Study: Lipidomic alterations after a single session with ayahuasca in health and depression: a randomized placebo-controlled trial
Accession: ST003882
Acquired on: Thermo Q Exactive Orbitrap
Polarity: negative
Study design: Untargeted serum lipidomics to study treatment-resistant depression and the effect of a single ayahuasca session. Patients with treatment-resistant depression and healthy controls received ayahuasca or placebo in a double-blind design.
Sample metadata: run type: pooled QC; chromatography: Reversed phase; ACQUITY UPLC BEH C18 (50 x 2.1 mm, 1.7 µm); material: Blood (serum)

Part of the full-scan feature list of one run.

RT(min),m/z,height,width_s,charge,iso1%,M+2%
0.07,375.1656,8.3e4,25,-,-,-
0.08,272.8953,9.9e4,20,-,-,-
0.09,271.1913,7.3e4,6,-,-,-
0.11,253.1445,9.0e4,11,-,-,-
0.11,345.1554,7.8e4,9,-,-,-
0.11,591.1422,7.1e4,7,-,-,-
0.11,330.8419,6.8e4,5,-,-,-
0.13,513.1652,2.1e5,9,-,-,-
0.13,208.9247,2.1e5,17,-,-,-
0.13,465.4315,1.2e5,4,-,-,-
0.13,442.2655,9.3e4,13,-,-,-
0.13,115.9207,7.1e4,7,-,-,-
0.14,330.8923,2.6e5,9,-,-,-
0.14,485.1337,2.6e5,10,1,31,-
0.14,408.8694,2.2e5,10,-,-,-
0.14,234.9137,1.3e5,12,-,-,-
0.14,233.1029,7.5e4,6,-,-,-
0.14,169.0505,7.3e4,6,-,-,-
0.14,271.9249,7.2e4,6,-,-,-
0.14,298.9658,7.2e4,36,-,-,-
0.15,426.8796,4.3e5,9,1,20,-
0.15,340.9303,2.2e5,5,-,-,-
0.15,216.9094,1.6e5,8,-,-,-
0.15,174.9374,1.6e5,5,-,-,-
0.15,252.9243,1.2e5,11,-,-,-
0.15,504.8570,1.1e5,6,-,-,-
0.15,203.0926,9.7e4,16,-,-,-
0.15,339.3266,9.6e4,9,-,-,-
0.15,261.0616,9.5e4,17,-,-,-
0.15,272.9222,7.5e4,6,-,-,-
0.15,132.9543,7.5e4,4,-,-,-
0.15,401.2180,6.6e4,3,-,-,-
0.17,418.9079,1.3e5,7,-,-,-
0.17,235.0458,6.8e4,12,-,-,-
0.17,131.0349,6.7e4,17,-,-,-
0.17,325.3112,6.7e4,4,-,-,-
0.18,163.0247,1.5e5,9,-,-,-
0.18,195.9058,9.0e4,11,-,-,-
0.19,412.8404,1.0e5,14,-,-,-
0.19,217.0349,7.3e4,7,-,-,-
0.19,113.0244,7.1e4,20,-,-,-
0.20,125.9000,2.0e5,13,-,-,-
0.20,191.0197,1.7e5,9,-,-,-
0.20,205.0353,1.1e5,11,-,-,-
0.21,212.8347,1.6e5,8,-,-,-
0.21,232.9126,9.1e4,4,-,-,-
0.21,247.0458,9.0e4,17,-,-,-
0.21,333.1554,8.4e4,10,-,-,-
0.21,255.1603,6.8e4,9,-,-,-
0.23,172.9499,1.2e5,20,-,-,-
0.23,311.2957,1.0e5,5,-,-,-
0.23,428.8760,7.3e4,7,-,-,-
0.23,243.0872,7.0e4,4,-,-,-
0.23,203.0236,6.7e4,6,-,-,-
0.23,216.0087,6.5e4,11,-,-,-
0.24,208.9261,1.5e5,9,-,-,-
0.24,286.8986,1.1e5,12,-,-,-
0.24,431.2282,7.2e4,13,-,-,-
0.24,401.2181,6.9e4,12,-,-,-
0.25,286.9286,1.4e5,15,-,-,-
0.25,209.0163,8.0e4,19,-,-,-
0.26,221.8005,1.2e5,34,-,-,-
0.26,286.9253,1.1e5,13,-,-,-
0.26,236.9180,8.7e4,15,-,-,-
0.26,241.0720,7.4e4,6,-,-,-
0.26,290.1689,6.6e4,7,-,-,-
0.27,334.9382,1.2e5,28,-,-,-
0.27,312.7313,9.6e4,8,-,-,-
0.27,271.1915,8.1e4,4,-,-,-
0.27,343.1758,6.5e4,6,-,-,-
0.29,116.9344,8.3e4,7,-,-,-
0.29,213.0768,7.8e4,6,-,-,-
0.30,600.8186,1.1e5,23,-,-,-
0.30,197.0818,9.5e4,16,-,-,-
0.30,149.0607,9.1e4,7,-,-,-
0.30,193.0869,7.0e4,6,-,-,-
0.31,388.8793,9.7e4,13,-,-,-
0.31,213.1133,6.9e4,9,-,-,-
0.32,426.8526,2.7e5,22,-,-,-
0.32,550.8596,8.7e4,6,-,-,-
0.32,147.9465,8.0e4,15,-,-,-
0.32,353.8568,7.9e4,12,-,-,-
0.32,532.8883,6.4e4,6,-,-,-
0.34,347.8781,3.4e5,23,-,-,-
0.34,214.8326,1.8e5,14,-,-,-
0.34,766.6903,9.8e4,16,-,-,-
0.34,311.2957,7.2e4,10,-,-,-
0.35,502.8334,1.6e5,17,-,-,-
0.35,450.8434,1.3e5,17,-,-,-
0.35,125.9948,7.7e4,4,-,-,-
0.36,414.8707,3.1e5,21,1,29,-
0.36,208.9244,8.8e4,7,-,-,-
0.36,503.8329,8.6e4,9,-,-,-
0.36,689.7124,7.7e4,17,-,-,-
0.37,504.8304,1.0e5,11,-,-,-
0.37,350.8500,1.0e5,21,-,-,-
0.37,127.8973,9.5e4,35,-,-,-
0.37,632.7716,8.1e4,16,-,-,-
0.37,818.5832,8.1e4,22,-,-,-
0.37,296.9199,7.7e4,19,-,-,-
0.37,511.8093,6.7e4,16,-,-,-
0.37,111.0200,6.5e4,30,-,-,-
0.38,490.8514,2.2e5,19,1,33,52
0.38,572.8053,1.9e5,29,-,-,-
0.38,413.8735,1.9e5,20,-,-,-
0.38,425.8557,1.5e5,22,-,-,-
0.38,484.9132,6.6e4,6,-,-,-
0.38,310.9565,6.6e4,34,-,-,-
0.39,236.9531,2.7e5,22,1,22,-
0.39,435.8610,1.3e5,22,-,-,-
0.41,406.9360,3.1e5,18,-,-,-
0.41,509.8122,2.8e5,25,-,-,-
0.41,329.9584,1.4e5,20,-,-,-
0.41,360.9483,1.3e5,8,-,-,-
0.41,316.8860,7.8e4,14,-,-,-
0.41,364.9850,7.3e4,4,-,-,-
0.41,154.9951,7.1e4,7,-,-,-
0.41,472.8419,6.8e4,8,-,-,-
0.42,237.9502,2.3e5,25,-,-,-
0.42,598.8212,1.3e5,17,-,-,-
0.42,394.8632,1.2e5,20,-,-,-
0.42,172.9656,1.2e5,24,-,-,-
0.42,378.9406,1.1e5,15,-,-,-
0.42,331.1761,7.3e4,12,-,-,-
0.42,427.8522,7.0e4,17,-,-,-
0.43,272.8833,1.1e5,19,-,-,-
0.43,210.9391,8.8e4,9,-,-,-
0.43,523.8405,8.7e4,14,-,-,-
0.44,510.8095,2.1e5,23,-,-,-
0.44,408.9328,1.2e5,15,-,-,-
0.44,315.9351,1.1e5,15,-,-,-
0.44,568.8282,8.5e4,16,-,-,-
0.46,550.7690,3.4e5,22,-,-,-
0.46,125.8999,1.7e5,16,-,-,-
0.46,432.9880,9.6e4,27,-,-,-
0.46,467.3128,8.3e4,11,-,-,-
0.46,573.8047,8.2e4,19,-,-,-
0.46,155.0083,6.6e4,18,-,-,-
0.47,471.8820,1.5e5,15,1,44,-
0.47,215.1651,7.2e4,36,-,-,-
0.47,259.1551,6.7e4,32,-,-,-
0.47,574.8026,6.7e4,23,-,-,-
0.47,489.2478,6.4e4,5,-,-,-
0.48,376.9439,1.6e5,15,-,-,-
0.48,550.8597,8.4e4,9,-,-,-
0.49,628.7463,3.0e5,22,1,55,50
0.49,547.8629,2.2e5,12,-,-,-
0.49,688.7125,1.3e5,17,-,-,-
0.49,552.7666,1.1e5,15,-,-,-
0.51,345.1555,6.5e4,15,-,-,-
0.52,529.8522,8.7e4,12,-,-,-
0.52,625.8400,7.9e4,9,-,-,-
0.52,402.9954,7.5e4,7,-,-,-
0.52,327.2538,7.2e4,30,-,-,-
0.53,451.8750,2.1e5,13,-,-,-
0.53,470.8849,1.8e5,11,-,-,-
0.53,316.9253,9.2e4,26,-,-,-
0.53,470.8280,9.0e4,27,-,-,-
0.53,401.2178,7.2e4,24,-,-,-
0.53,185.0275,6.5e4,10,-,-,-
0.54,188.8975,1.9e5,17,-,-,-
0.54,433.9552,1.4e5,15,-,-,-
0.54,458.0100,1.2e5,13,-,-,-
0.54,436.8581,1.1e5,29,-,-,-
0.54,610.7898,1.0e5,23,-,-,-
0.54,548.8623,8.2e4,13,-,-,-
0.54,357.9747,7.9e4,14,-,-,-
0.55,494.8280,1.4e5,31,-,-,-
0.55,382.0296,1.0e5,15,-,-,-
0.55,197.1183,7.6e4,13,-,-,-
0.55,339.2901,7.2e4,25,-,-,-
0.56,385.9705,2.0e5,15,-,-,-
0.56,546.2589,1.8e5,15,-,-,-
0.56,190.8946,1.5e5,18,-,-,-
0.56,230.9347,1.3e5,18,-,-,-
0.56,225.7959,1.1e5,33,-,-,-
0.56,452.8728,1.0e5,17,-,-,-
0.56,314.8733,8.9e4,21,-,-,-
0.56,276.9685,8.6e4,20,-,-,-
0.56,654.8081,7.9e4,22,-,-,-
0.56,283.1914,7.6e4,7,-,-,-
0.56,297.9172,6.7e4,12,-,-,-
0.58,375.8939,2.0e5,24,-,-,-
0.58,512.8383,1.6e5,26,-,-,-
0.59,278.0006,3.9e5,18,-,-,-
0.59,307.9931,3.0e5,19,-,-,-
0.59,470.2797,7.3e4,10,-,-,-
0.60,172.9502,1.1e5,32,-,-,-
0.60,376.8913,1.0e5,20,-,-,-
0.60,172.9515,9.4e4,9,-,-,-
0.60,467.2863,7.5e4,15,-,-,-
0.60,203.0233,6.7e4,22,-,-,-
0.61,452.0723,1.0e5,16,-,-,-
0.63,213.1132,8.2e4,33,-,-,-
0.63,172.1061,6.9e4,24,-,-,-
0.64,469.2839,3.1e5,14,-,-,-
0.64,130.9922,2.1e5,13,-,-,-
0.64,194.9398,8.7e4,18,-,-,-
0.65,255.9603,1.1e5,12,-,-,-
0.65,392.8508,7.8e4,15,-,-,-
